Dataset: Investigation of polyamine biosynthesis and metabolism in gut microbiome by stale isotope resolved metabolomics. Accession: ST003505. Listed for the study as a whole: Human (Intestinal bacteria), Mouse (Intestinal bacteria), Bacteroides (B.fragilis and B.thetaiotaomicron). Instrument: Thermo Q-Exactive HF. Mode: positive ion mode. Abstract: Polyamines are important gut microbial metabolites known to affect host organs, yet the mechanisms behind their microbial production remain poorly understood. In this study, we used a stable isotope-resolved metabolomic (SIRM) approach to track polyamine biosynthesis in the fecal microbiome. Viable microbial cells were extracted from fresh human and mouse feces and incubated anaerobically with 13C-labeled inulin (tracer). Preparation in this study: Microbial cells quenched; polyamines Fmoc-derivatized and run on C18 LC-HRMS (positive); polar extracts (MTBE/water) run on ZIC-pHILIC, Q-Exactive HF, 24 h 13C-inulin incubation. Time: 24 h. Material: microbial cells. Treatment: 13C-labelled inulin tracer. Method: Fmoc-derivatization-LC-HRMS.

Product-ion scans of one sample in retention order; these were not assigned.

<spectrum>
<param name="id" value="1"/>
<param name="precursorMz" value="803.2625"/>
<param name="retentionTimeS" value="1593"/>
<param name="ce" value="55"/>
<peakList>
<pt mz="725.0349" h="100"/>
<pt mz="365.2679" h="96"/>
<pt mz="339.7579" h="93"/>
<pt mz="274.2773" h="91"/>
</peakList>
</spectrum>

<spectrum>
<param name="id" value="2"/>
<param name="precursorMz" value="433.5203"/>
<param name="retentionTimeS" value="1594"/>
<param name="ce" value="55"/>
<peakList>
<pt mz="388.2215" h="100"/>
<pt mz="152.8025" h="98"/>
<pt mz="115.0954" h="93"/>
<pt mz="80.0524" h="88"/>
<pt mz="87.9241" h="86"/>
</peakList>
</spectrum>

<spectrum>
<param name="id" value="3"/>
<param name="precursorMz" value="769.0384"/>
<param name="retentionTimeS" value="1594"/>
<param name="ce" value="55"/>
<peakList>
<pt mz="660.8558" h="100"/>
<pt mz="198.7213" h="86"/>
<pt mz="395.9080" h="86"/>
<pt mz="85.3848" h="79"/>
<pt mz="78.1065" h="78"/>
<pt mz="195.5774" h="73"/>
</peakList>
</spectrum>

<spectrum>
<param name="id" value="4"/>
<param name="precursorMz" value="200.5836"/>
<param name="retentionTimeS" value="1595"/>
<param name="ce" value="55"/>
<peakList>
<pt mz="120.3882" h="100"/>
<pt mz="194.5134" h="100"/>
<pt mz="72.8788" h="99"/>
<pt mz="147.9736" h="96"/>
<pt mz="105.2159" h="90"/>
<pt mz="51.9250" h="73"/>
</peakList>
</spectrum>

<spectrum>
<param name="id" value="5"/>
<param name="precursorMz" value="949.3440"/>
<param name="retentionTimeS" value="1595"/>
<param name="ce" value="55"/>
<peakList>
<pt mz="613.5825" h="100"/>
<pt mz="862.9100" h="97"/>
<pt mz="595.0704" h="97"/>
<pt mz="359.2210" h="94"/>
<pt mz="292.9852" h="85"/>
<pt mz="159.8763" h="78"/>
</peakList>
</spectrum>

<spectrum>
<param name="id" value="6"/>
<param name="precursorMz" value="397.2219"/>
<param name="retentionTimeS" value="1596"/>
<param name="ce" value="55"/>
<peakList>
<pt mz="161.9793" h="100"/>
<pt mz="128.8994" h="100"/>
<pt mz="169.8679" h="95"/>
<pt mz="383.6750" h="94"/>
<pt mz="50.9917" h="91"/>
<pt mz="97.0938" h="91"/>
<pt mz="311.0996" h="91"/>
<pt mz="57.0472" h="76"/>
<pt mz="60.9396" h="70"/>
</peakList>
</spectrum>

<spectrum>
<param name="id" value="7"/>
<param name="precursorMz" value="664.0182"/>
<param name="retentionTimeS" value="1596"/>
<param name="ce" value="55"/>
<peakList>
<pt mz="65.1930" h="100"/>
<pt mz="134.8142" h="91"/>
<pt mz="90.9607" h="84"/>
<pt mz="194.4488" h="84"/>
<pt mz="54.9124" h="75"/>
<pt mz="53.6761" h="71"/>
</peakList>
</spectrum>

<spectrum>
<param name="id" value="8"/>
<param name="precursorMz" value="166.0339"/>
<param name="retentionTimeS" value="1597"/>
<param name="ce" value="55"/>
<peakList>
<pt mz="153.9859" h="100"/>
<pt mz="67.8952" h="83"/>
<pt mz="82.6820" h="82"/>
<pt mz="53.1626" h="80"/>
<pt mz="50.5705" h="73"/>
<pt mz="53.9445" h="72"/>
<pt mz="65.4758" h="71"/>
</peakList>
</spectrum>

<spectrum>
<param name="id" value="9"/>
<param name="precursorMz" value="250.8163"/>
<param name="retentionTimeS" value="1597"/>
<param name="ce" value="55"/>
<peakList>
<pt mz="93.8728" h="100"/>
<pt mz="88.0725" h="91"/>
<pt mz="62.0069" h="89"/>
<pt mz="56.0358" h="81"/>
</peakList>
</spectrum>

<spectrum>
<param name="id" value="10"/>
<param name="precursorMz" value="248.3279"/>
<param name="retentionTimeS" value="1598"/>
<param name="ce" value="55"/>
<peakList>
<pt mz="96.6068" h="100"/>
<pt mz="118.1692" h="82"/>
<pt mz="129.4423" h="80"/>
<pt mz="121.3079" h="80"/>
<pt mz="53.5189" h="79"/>
<pt mz="97.9958" h="78"/>
<pt mz="98.7873" h="75"/>
<pt mz="78.7904" h="75"/>
</peakList>
</spectrum>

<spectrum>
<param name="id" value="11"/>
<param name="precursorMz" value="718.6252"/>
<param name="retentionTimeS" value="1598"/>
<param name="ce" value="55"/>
<peakList>
<pt mz="682.5217" h="100"/>
<pt mz="553.6669" h="98"/>
<pt mz="75.6145" h="83"/>
<pt mz="146.7639" h="82"/>
<pt mz="60.8340" h="77"/>
<pt mz="201.7081" h="75"/>
<pt mz="58.2183" h="71"/>
<pt mz="54.8580" h="70"/>
<pt mz="71.3990" h="65"/>
<pt mz="51.7648" h="58"/>
</peakList>
</spectrum>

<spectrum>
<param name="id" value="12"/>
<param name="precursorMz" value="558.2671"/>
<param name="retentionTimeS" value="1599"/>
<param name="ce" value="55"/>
<peakList>
<pt mz="231.7887" h="100"/>
<pt mz="494.4685" h="100"/>
<pt mz="492.1399" h="96"/>
<pt mz="87.1174" h="77"/>
</peakList>
</spectrum>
